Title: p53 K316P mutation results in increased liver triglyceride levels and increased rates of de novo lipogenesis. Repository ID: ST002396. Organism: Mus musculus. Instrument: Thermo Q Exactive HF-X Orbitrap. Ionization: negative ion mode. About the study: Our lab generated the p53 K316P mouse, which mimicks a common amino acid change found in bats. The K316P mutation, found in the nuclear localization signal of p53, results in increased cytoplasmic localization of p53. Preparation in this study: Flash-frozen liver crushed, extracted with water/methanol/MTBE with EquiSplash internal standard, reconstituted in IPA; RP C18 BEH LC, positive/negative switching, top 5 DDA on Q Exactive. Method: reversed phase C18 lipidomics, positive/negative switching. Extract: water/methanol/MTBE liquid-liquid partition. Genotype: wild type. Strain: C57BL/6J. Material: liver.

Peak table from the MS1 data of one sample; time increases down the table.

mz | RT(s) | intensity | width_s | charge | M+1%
326.1880 | 777 | 3.5e5 | 15 | - | -
743.5463 | 777 | 2.7e5 | 21 | - | -
616.6056 | 777 | 2.3e5 | 5 | - | -
1415.9023 | 777 | 2.0e5 | 10 | - | -
1091.7549 | 777 | 1.9e5 | 41 | - | -
843.0650 | 777 | 1.6e5 | 36 | - | -
660.9880 | 777 | 1.6e5 | 10 | - | -
368.9977 | 777 | 1.4e5 | 26 | - | -
475.0008 | 777 | 1.4e5 | 14 | - | -
449.0045 | 777 | 1.4e5 | 14 | - | -
363.0065 | 777 | 1.3e5 | 19 | - | -
299.2593 | 777 | 1.3e5 | 12 | - | -
387.0262 | 777 | 1.2e5 | 34 | - | -
792.5565 | 777 | 1.2e5 | 10 | - | -
400.9860 | 777 | 1.2e5 | 21 | - | -
381.0159 | 777 | 1.2e5 | 21 | - | -
492.9917 | 777 | 1.1e5 | 26 | - | -
710.6679 | 778 | 8.5e5 | 8 | 1 | 51
1393.9185 | 778 | 7.3e5 | 10 | 1 | 103
678.6420 | 778 | 5.0e5 | 7 | - | -
746.6451 | 778 | 3.0e5 | 8 | - | -
844.0682 | 778 | 2.8e5 | 45 | 1 | 56
804.5756 | 778 | 2.5e5 | 45 | - | -
1103.7967 | 778 | 2.4e5 | 15 | - | -
1037.7812 | 778 | 2.4e5 | 7 | - | -
216.9892 | 778 | 1.7e5 | 21 | - | -
418.9944 | 778 | 1.5e5 | 25 | - | -
455.0143 | 778 | 1.5e5 | 32 | - | -
278.9868 | 778 | 1.5e5 | 29 | - | -
425.0045 | 778 | 1.4e5 | 21 | - | -
386.9881 | 778 | 1.4e5 | 21 | - | -
451.0011 | 778 | 1.4e5 | 42 | - | -
282.9816 | 778 | 1.2e5 | 15 | - | -
451.0195 | 778 | 1.2e5 | 7 | - | -
469.0107 | 778 | 1.0e5 | 12 | - | -
367.0006 | 778 | 8.9e4 | 11 | - | -
988.7760 | 780 | 6.1e5 | 8 | 1 | 64
1014.7910 | 780 | 2.7e5 | 11 | 1 | 83
774.4998 | 780 | 2.3e5 | 15 | - | -
447.0078 | 780 | 1.6e5 | 34 | - | -
347.0130 | 780 | 1.2e5 | 14 | - | -
374.9883 | 780 | 1.1e5 | 14 | - | -
1441.9171 | 781 | 7.6e5 | 8 | 1 | 103
228.9893 | 781 | 1.6e5 | 15 | - | -
259.0174 | 781 | 1.5e5 | 14 | - | -
445.0107 | 781 | 1.2e5 | 10 | - | -
1491.9333 | 782 | 6.1e5 | 12 | 1 | 93
1672.8960 | 782 | 2.2e5 | 7 | - | -
1593.8812 | 782 | 1.7e5 | 10 | - | -
480.9918 | 782 | 1.3e5 | 14 | - | -
399.0067 | 782 | 1.2e5 | 12 | - | -
1603.9121 | 784 | 6.2e5 | 11 | 1 | 87
1483.9042 | 784 | 3.9e5 | 8 | 1 | 106
1525.8883 | 784 | 3.7e5 | 10 | 1 | 119
1102.7911 | 784 | 3.3e5 | 19 | - | -
303.0271 | 784 | 2.7e5 | 46 | - | -
1544.8692 | 784 | 2.2e5 | 5 | 1 | 86
440.9986 | 784 | 2.0e5 | 21 | - | -
1559.9212 | 784 | 1.9e5 | 7 | 1 | 88
525.0180 | 784 | 1.8e5 | 42 | - | -
316.9837 | 784 | 1.7e5 | 12 | - | -
264.9907 | 784 | 1.7e5 | 14 | - | -
430.9950 | 784 | 1.5e5 | 30 | - | -
722.4734 | 784 | 1.5e5 | 8 | - | -
763.5130 | 784 | 1.5e5 | 14 | - | -
864.5284 | 784 | 1.4e5 | 23 | - | -
433.0107 | 784 | 1.2e5 | 10 | - | -
339.0071 | 784 | 1.2e5 | 10 | - | -
459.0263 | 784 | 1.1e5 | 10 | - | -
529.0106 | 784 | 1.0e5 | 16 | - | -
375.0069 | 784 | 8.8e4 | 8 | - | -
1577.9095 | 785 | 3.4e5 | 11 | - | -
1534.9274 | 785 | 3.2e5 | 6 | - | -
1594.8812 | 785 | 2.8e5 | 10 | 1 | 124
747.4806 | 785 | 2.0e5 | 6 | - | -
1619.8833 | 785 | 1.9e5 | 10 | - | -
1365.9762 | 785 | 1.9e5 | 42 | - | -
290.9869 | 785 | 1.2e5 | 18 | - | -
415.0195 | 785 | 1.1e5 | 10 | - | -
379.0005 | 785 | 1.1e5 | 10 | - | -
489.0172 | 785 | 1.0e5 | 12 | - | -
1585.9373 | 786 | 8.5e5 | 8 | 1 | 118
1653.9237 | 786 | 4.3e5 | 6 | 1 | 112
766.6940 | 786 | 3.9e5 | 6 | - | -
740.6788 | 786 | 3.4e5 | 5 | - | -
1671.8998 | 786 | 2.9e5 | 8 | - | -
1602.9216 | 786 | 2.7e5 | 6 | - | -
1575.9054 | 786 | 2.7e5 | 8 | 1 | 79
532.2144 | 786 | 2.5e5 | 30 | - | -
720.6887 | 786 | 2.5e5 | 7 | - | -
862.6347 | 786 | 2.2e5 | 10 | - | -
1662.8720 | 786 | 2.2e5 | 8 | 1 | 95
756.6655 | 786 | 2.1e5 | 7 | - | -
1407.9354 | 786 | 2.0e5 | 7 | - | -
373.0105 | 786 | 1.6e5 | 36 | - | -
469.0296 | 786 | 1.5e5 | 25 | - | -
1601.9095 | 786 | 1.4e5 | 6 | - | -
351.0070 | 786 | 1.3e5 | 8 | - | -
551.0340 | 786 | 1.2e5 | 11 | - | -
483.0075 | 786 | 1.0e5 | 8 | - | -
694.6727 | 788 | 6.3e5 | 7 | 1 | 49
730.6502 | 788 | 1.8e5 | 7 | - | -
1466.9763 | 788 | 1.8e5 | 5 | - | -
348.9909 | 788 | 1.3e5 | 10 | - | -
1565.9613 | 789 | 3.0e5 | 21 | - | -
313.0480 | 789 | 1.7e5 | 11 | - | -
1543.9661 | 789 | 1.7e5 | 8 | - | -
223.0281 | 789 | 1.3e5 | 25 | - | -
232.9843 | 789 | 1.0e5 | 8 | - | -
1520.9626 | 791 | 1.1e6 | 11 | 1 | 119
1500.9874 | 791 | 8.7e5 | 7 | 1 | 33
662.6466 | 791 | 8.5e5 | 7 | 1 | 39
698.6239 | 791 | 6.2e5 | 11 | 1 | 35
1553.9085 | 791 | 4.2e5 | 14 | - | -
497.0963 | 791 | 2.7e5 | 25 | - | -
1032.8020 | 791 | 2.6e5 | 5 | - | -
425.2588 | 791 | 1.7e5 | 14 | - | -
279.0065 | 791 | 9.5e4 | 10 | - | -
1561.9358 | 792 | 9.2e5 | 7 | 1 | 102
692.6569 | 792 | 6.9e5 | 5 | - | -
1579.9143 | 792 | 6.2e5 | 4 | - | -
724.6834 | 792 | 4.5e5 | 5 | - | -
1630.9281 | 792 | 4.1e5 | 5 | - | -
1509.9149 | 792 | 3.8e5 | 14 | - | -
1596.8889 | 792 | 3.2e5 | 11 | - | -
1369.9167 | 793 | 9.4e5 | 8 | - | -
299.0686 | 793 | 4.5e5 | 142 | - | -
710.9747 | 795 | 3.7e5 | 8 | - | -
677.9822 | 796 | 1.1e6 | 27 | - | -
218.7141 | 799 | 7.1e5 | 12 | - | -
1478.9956 | 801 | 6.3e5 | 7 | - | -
1563.9538 | 803 | 1.1e6 | 11 | - | -
337.2057 | 803 | 4.4e5 | 18 | - | -
1573.9021 | 803 | 4.2e5 | 10 | - | -
1605.9207 | 804 | 1.1e6 | 9 | 1 | 88
1519.9600 | 804 | 9.0e5 | 8 | 1 | 96
1512.9348 | 804 | 8.5e5 | 9 | - | -
1527.9083 | 804 | 8.2e5 | 10 | 1 | 83
1553.9135 | 804 | 8.0e5 | 9 | 1 | 106
1579.9218 | 804 | 3.4e5 | 8 | 1 | 103
1614.8720 | 804 | 3.4e5 | 8 | - | -
1409.9517 | 805 | 7.6e5 | 10 | 1 | 84
1457.9489 | 805 | 7.3e5 | 5 | 1 | 101
738.6997 | 805 | 6.1e5 | 7 | 1 | 67
1494.9482 | 805 | 4.0e5 | 5 | - | -
1622.8990 | 805 | 3.9e5 | 7 | 1 | 93
1595.8966 | 805 | 3.5e5 | 5 | - | -
736.4877 | 807 | 9.8e5 | 7 | 2 | 83
1799.1152 | 807 | 8.7e5 | 24 | 1 | 102
1461.9845 | 807 | 8.4e5 | 7 | 1 | 80
1631.9381 | 807 | 3.3e5 | 7 | 1 | 83
254.9866 | 807 | 2.1e5 | 5 | - | -
341.1091 | 808 | 3.9e5 | 9 | - | -
830.5933 | 808 | 3.5e5 | 9 | - | -
312.1723 | 808 | 3.1e5 | 7 | - | -
1526.0058 | 809 | 4.6e5 | 23 | - | -
297.1532 | 809 | 3.9e5 | 43 | - | -
762.5089 | 809 | 3.4e5 | 8 | - | -
803.5652 | 809 | 2.7e5 | 8 | - | -
1513.9381 | 811 | 1.1e6 | 15 | 1 | 85
1419.9309 | 811 | 1.1e6 | 8 | 1 | 121
1530.9251 | 811 | 9.3e5 | 15 | - | -
1371.9330 | 811 | 7.4e5 | 9 | 1 | 85
711.4789 | 811 | 5.7e5 | 9 | 2 | 100
1598.9106 | 811 | 4.4e5 | 16 | - | -
834.5297 | 811 | 4.2e5 | 36 | - | -
1556.9335 | 812 | 8.2e5 | 14 | - | -
863.5281 | 812 | 5.5e5 | 61 | - | -
722.7041 | 812 | 5.3e5 | 8 | - | -
326.1879 | 812 | 4.0e5 | 16 | - | -
885.5518 | 812 | 3.9e5 | 24 | - | -
862.6294 | 812 | 3.4e5 | 23 | - | -
1548.8998 | 814 | 9.7e5 | 8 | 1 | 93
1545.8955 | 814 | 3.8e5 | 12 | - | -
381.2323 | 814 | 3.5e5 | 24 | - | -
441.2532 | 814 | 3.4e5 | 24 | - | -
312.9191 | 814 | 3.4e5 | 11 | - | -
485.2797 | 814 | 3.3e5 | 19 | - | -
299.2597 | 814 | 2.7e5 | 13 | - | -
1616.8822 | 815 | 4.6e5 | 15 | 1 | 74
540.0896 | 815 | 4.6e5 | 18 | - | -
1533.9262 | 815 | 4.2e5 | 20 | - | -
1473.0801 | 815 | 3.1e5 | 11 | - | -
266.9864 | 815 | 3.0e5 | 20 | - | -
1515.9475 | 816 | 4.5e5 | 15 | - | -
291.9875 | 816 | 3.3e5 | 11 | - | -
1134.7493 | 816 | 2.8e5 | 8 | - | -
1607.9389 | 818 | 9.7e5 | 13 | 1 | 95
1557.9368 | 818 | 7.4e5 | 12 | - | -
810.5316 | 818 | 5.7e5 | 28 | - | -
1176.3580 | 818 | 3.8e5 | 9 | - | -
1597.9020 | 818 | 3.5e5 | 18 | - | -
1582.9388 | 818 | 3.4e5 | 15 | - | -
1624.9191 | 818 | 3.1e5 | 7 | - | -
312.1727 | 818 | 2.6e5 | 9 | - | -
752.7153 | 818 | 2.3e5 | 5 | - | -
1531.9210 | 819 | 8.3e5 | 13 | 1 | 49
1529.9177 | 819 | 7.9e5 | 20 | - | -
1524.9945 | 819 | 7.3e5 | 7 | - | -
1443.9334 | 819 | 3.1e5 | 19 | - | -
425.2587 | 819 | 2.9e5 | 9 | - | -
886.5550 | 819 | 2.4e5 | 9 | - | -
294.1829 | 820 | 2.8e5 | 11 | - | -
864.5347 | 820 | 1.5e5 | 24 | - | -
737.4960 | 822 | 1.0e6 | 16 | 2 | 107
1411.9657 | 822 | 7.0e5 | 7 | 1 | 81
1459.9657 | 822 | 4.8e5 | 5 | 1 | 73
267.1443 | 822 | 2.0e5 | 22 | - | -
373.0109 | 822 | 1.7e5 | 141 | - | -
1175.8540 | 822 | 1.4e5 | 9 | - | -
355.0003 | 822 | 1.4e5 | 47 | - | -
382.9952 | 822 | 1.2e5 | 7 | - | -
1464.0021 | 823 | 9.2e5 | 7 | 1 | 96
1485.9837 | 823 | 3.3e5 | 5 | - | -
750.5046 | 823 | 2.2e5 | 7 | 2 | 84
418.9949 | 823 | 1.6e5 | 50 | - | -
513.0175 | 823 | 1.4e5 | 8 | - | -
377.0044 | 823 | 1.3e5 | 70 | - | -
410.9884 | 823 | 1.0e5 | 20 | - | -
790.5416 | 824 | 2.2e5 | 24 | - | -
831.6610 | 824 | 1.6e5 | 7 | - | -
216.9892 | 824 | 1.6e5 | 109 | - | -
305.0029 | 824 | 1.4e5 | 72 | - | -
290.9869 | 824 | 1.3e5 | 7 | - | -
723.4795 | 826 | 7.3e5 | 15 | 2 | 109
736.4891 | 826 | 2.3e5 | 7 | - | -
1167.7294 | 826 | 1.6e5 | 5 | - | -
469.0301 | 826 | 1.5e5 | 7 | - | -
421.0110 | 826 | 1.1e5 | 23 | - | -
1103.8519 | 827 | 2.6e5 | 7 | - | -
750.7002 | 827 | 2.1e5 | 9 | - | -
387.1176 | 827 | 2.1e5 | 13 | - | -
1164.3586 | 828 | 3.3e5 | 8 | 2 | 106
1188.8621 | 828 | 2.3e5 | 8 | 2 | 83
843.0634 | 828 | 2.1e5 | 11 | - | -
447.0079 | 828 | 1.6e5 | 8 | - | -
461.0048 | 828 | 1.5e5 | 15 | - | -
292.9840 | 828 | 1.5e5 | 8 | - | -
433.0105 | 828 | 1.4e5 | 8 | - | -
464.9985 | 828 | 1.4e5 | 75 | - | -
255.8225 | 828 | 1.3e5 | 11 | - | -
430.9950 | 828 | 1.2e5 | 37 | - | -
339.0067 | 828 | 1.1e5 | 8 | - | -
1489.9489 | 830 | 1.0e6 | 9 | 1 | 80
1176.8644 | 830 | 8.6e5 | 7 | 2 | 87
1189.8699 | 830 | 7.8e5 | 5 | 2 | 95
1169.7429 | 830 | 6.2e5 | 8 | 1 | 56
699.4790 | 830 | 5.4e5 | 8 | 2 | 85
231.9317 | 830 | 4.8e5 | 12 | - | -
1550.9113 | 830 | 3.6e5 | 11 | 1 | 76
862.5823 | 830 | 3.0e5 | 17 | - | -
380.9976 | 830 | 2.5e5 | 8 | - | -
519.0268 | 830 | 2.1e5 | 76 | - | -
415.0013 | 830 | 1.9e5 | 16 | - | -
413.0041 | 830 | 1.9e5 | 19 | - | -
1396.9359 | 830 | 1.7e5 | 17 | - | -
282.9819 | 830 | 1.6e5 | 14 | - | -
406.9952 | 830 | 1.5e5 | 19 | - | -
512.9978 | 830 | 1.5e5 | 8 | - | -
219.8453 | 830 | 1.4e5 | 9 | - | -
352.9846 | 830 | 1.3e5 | 12 | - | -
471.0260 | 830 | 1.3e5 | 14 | - | -
296.9970 | 830 | 1.2e5 | 49 | - | -
683.0443 | 830 | 1.2e5 | 16 | - | -
483.0457 | 830 | 1.1e5 | 45 | - | -
313.0101 | 830 | 8.8e4 | 9 | - | -
1373.9513 | 831 | 4.3e5 | 9 | 1 | 123
377.0863 | 831 | 2.9e5 | 23 | - | -
1465.9587 | 831 | 2.7e5 | 7 | - | -
763.5129 | 831 | 2.3e5 | 16 | - | -
751.5088 | 831 | 1.6e5 | 16 | - | -
449.0047 | 831 | 1.6e5 | 37 | - | -
529.3065 | 831 | 1.6e5 | 16 | - | -
322.9934 | 831 | 1.4e5 | 26 | - | -
431.0129 | 831 | 1.3e5 | 30 | - | -
1567.9823 | 832 | 7.3e5 | 7 | 1 | 97
1463.9271 | 832 | 1.7e5 | 7 | - | -
250.9946 | 832 | 1.5e5 | 31 | - | -
434.9880 | 832 | 1.4e5 | 14 | - | -
477.0170 | 832 | 1.3e5 | 24 | - | -
281.0028 | 832 | 1.3e5 | 68 | - | -
469.2851 | 832 | 1.2e5 | 15 | - | -
1575.9160 | 832 | 1.2e5 | 11 | - | -
320.9973 | 832 | 1.2e5 | 53 | - | -
315.0073 | 832 | 1.1e5 | 92 | - | -
523.0216 | 832 | 9.8e4 | 13 | - | -
387.0072 | 832 | 9.5e4 | 12 | - | -
1515.9559 | 834 | 8.1e5 | 9 | 1 | 92
1531.9339 | 834 | 4.3e5 | 8 | 1 | 93
1557.9408 | 834 | 3.6e5 | 9 | 1 | 126
1527.0114 | 834 | 3.4e5 | 11 | - | -
1610.9567 | 834 | 3.2e5 | 5 | - | -
1584.9532 | 834 | 2.3e5 | 8 | - | -
1537.9349 | 834 | 2.0e5 | 8 | - | -
297.2438 | 834 | 1.7e5 | 22 | - | -
416.9978 | 834 | 1.4e5 | 98 | - | -
395.0132 | 834 | 1.3e5 | 76 | - | -
338.9882 | 834 | 1.3e5 | 45 | - | -
298.0722 | 834 | 1.3e5 | 14 | - | -
509.0245 | 834 | 1.0e5 | 19 | - | -
482.9888 | 834 | 9.6e4 | 23 | - | -
295.0007 | 834 | 9.0e4 | 13 | - | -
750.7359 | 835 | 2.9e5 | 7 | - | -
885.9017 | 835 | 2.5e5 | 7 | 1 | 53
796.7420 | 835 | 2.3e5 | 7 | - | -
452.0373 | 835 | 1.7e5 | 107 | - | -
1535.9458 | 835 | 1.6e5 | 8 | - | -
451.0196 | 835 | 1.5e5 | 53 | - | -
539.0336 | 835 | 1.2e5 | 11 | - | -
569.0240 | 835 | 1.2e5 | 42 | - | -
344.9976 | 835 | 1.1e5 | 41 | - | -
476.9984 | 835 | 1.0e5 | 22 | - | -
271.2281 | 835 | 8.1e4 | 11 | - | -
1119.9058 | 836 | 2.6e5 | 7 | - | -
1201.8399 | 836 | 1.9e5 | 33 | - | -
264.9908 | 836 | 1.6e5 | 100 | - | -
376.9856 | 836 | 1.5e5 | 18 | - | -
397.0103 | 836 | 1.4e5 | 14 | - | -
587.0144 | 836 | 1.3e5 | 20 | - | -
247.0000 | 836 | 1.2e5 | 115 | - | -
503.0147 | 836 | 1.1e5 | 12 | - | -
346.9942 | 836 | 1.0e5 | 24 | - | -
473.0228 | 836 | 9.3e4 | 8 | - | -
1067.8745 | 838 | 2.3e5 | 5 | - | -
248.9605 | 838 | 1.8e5 | 7 | - | -
469.0295 | 838 | 1.4e5 | 90 | - | -
432.9921 | 838 | 1.2e5 | 12 | - | -
459.0077 | 838 | 1.2e5 | 24 | - | -
469.0106 | 838 | 1.0e5 | 27 | - | -
279.0066 | 838 | 1.0e5 | 24 | - | -
475.0010 | 838 | 1.0e5 | 11 | - | -
488.9985 | 838 | 9.3e4 | 14 | - | -
1467.0205 | 839 | 3.3e5 | 7 | - | -
1441.0021 | 839 | 3.1e5 | 11 | 1 | 45
1413.9796 | 839 | 2.5e5 | 8 | 1 | 70
1801.1241 | 839 | 1.7e5 | 12 | - | -
680.9852 | 839 | 1.3e5 | 14 | - | -
386.9884 | 839 | 1.2e5 | 16 | - | -
458.9896 | 839 | 1.2e5 | 27 | - | -
269.0028 | 839 | 1.2e5 | 32 | - | -
473.2831 | 839 | 9.6e4 | 9 | - | -
456.9922 | 839 | 9.1e4 | 16 | - | -
863.5519 | 840 | 2.9e5 | 15 | - | -
355.0203 | 840 | 1.2e5 | 59 | - | -
832.5116 | 840 | 9.6e4 | 7 | - | -
385.0106 | 842 | 1.2e5 | 38 | - | -
711.4789 | 842 | 1.1e5 | 7 | - | -
310.9935 | 842 | 1.1e5 | 19 | - | -
454.9950 | 842 | 1.1e5 | 18 | - | -
563.0339 | 842 | 8.7e4 | 10 | - | -
1765.9505 | 842 | 7.8e4 | 7 | - | -
305.0229 | 842 | 7.7e4 | 8 | - | -
1002.8518 | 843 | 5.2e5 | 7 | 1 | 94
901.7343 | 843 | 2.1e5 | 10 | - | -
736.4888 | 843 | 1.4e5 | 7 | - | -
407.0140 | 843 | 1.1e5 | 9 | - | -
899.7360 | 845 | 7.2e5 | 7 | - | -
925.7525 | 845 | 6.7e5 | 7 | 1 | 57
341.1093 | 845 | 6.5e5 | 55 | - | -
863.5019 | 845 | 2.0e5 | 11 | - | -
863.6135 | 845 | 1.5e5 | 25 | - | -
451.0394 | 845 | 1.3e5 | 50 | - | -
302.9875 | 845 | 1.3e5 | 34 | - | -
898.6074 | 845 | 1.3e5 | 7 | - | -
511.0008 | 845 | 9.8e4 | 16 | - | -
514.9952 | 845 | 9.6e4 | 12 | - | -
242.1762 | 846 | 5.6e5 | 14 | - | -
723.9821 | 846 | 4.9e5 | 14 | - | -
740.0138 | 846 | 4.7e5 | 8 | 1 | 18
975.7673 | 846 | 2.3e5 | 8 | 1 | 64
535.5470 | 846 | 1.8e5 | 10 | - | -
283.0009 | 846 | 1.4e5 | 55 | - | -
547.0211 | 846 | 1.2e5 | 20 | - | -
531.0270 | 846 | 1.1e5 | 46 | - | -
279.2333 | 846 | 1.1e5 | 14 | - | -
529.0306 | 846 | 9.2e4 | 12 | - | -
472.9856 | 846 | 7.4e4 | 20 | - | -
727.0048 | 847 | 7.6e5 | 8 | 2 | 49
976.8360 | 847 | 4.9e5 | 7 | 1 | 94
949.7505 | 847 | 4.3e5 | 7 | 1 | 73
740.5167 | 847 | 1.7e5 | 9 | - | -
1165.8678 | 847 | 1.5e5 | 15 | - | -
1375.9677 | 847 | 1.4e5 | 7 | 1 | 103
409.3118 | 847 | 1.2e5 | 24 | - | -
752.5177 | 847 | 1.1e5 | 10 | 2 | 143
425.0229 | 847 | 9.2e4 | 35 | - | -
379.0202 | 847 | 9.2e4 | 11 | - | -
431.0333 | 847 | 8.7e4 | 18 | - | -
313.0096 | 847 | 8.6e4 | 19 | - | -
413.0232 | 847 | 8.5e4 | 20 | - | -
219.8452 | 847 | 8.3e4 | 7 | - | -
282.9818 | 847 | 8.3e4 | 11 | - | -
475.0196 | 847 | 8.3e4 | 14 | - | -
429.0355 | 847 | 8.1e4 | 14 | - | -
390.9830 | 847 | 6.6e4 | 12 | - | -
1456.0204 | 849 | 1.1e6 | 11 | - | -
700.4880 | 849 | 9.6e5 | 7 | 2 | 78
778.7312 | 849 | 2.0e5 | 5 | - | -
392.9977 | 849 | 1.7e5 | 109 | - | -
360.9909 | 849 | 1.5e5 | 36 | - | -
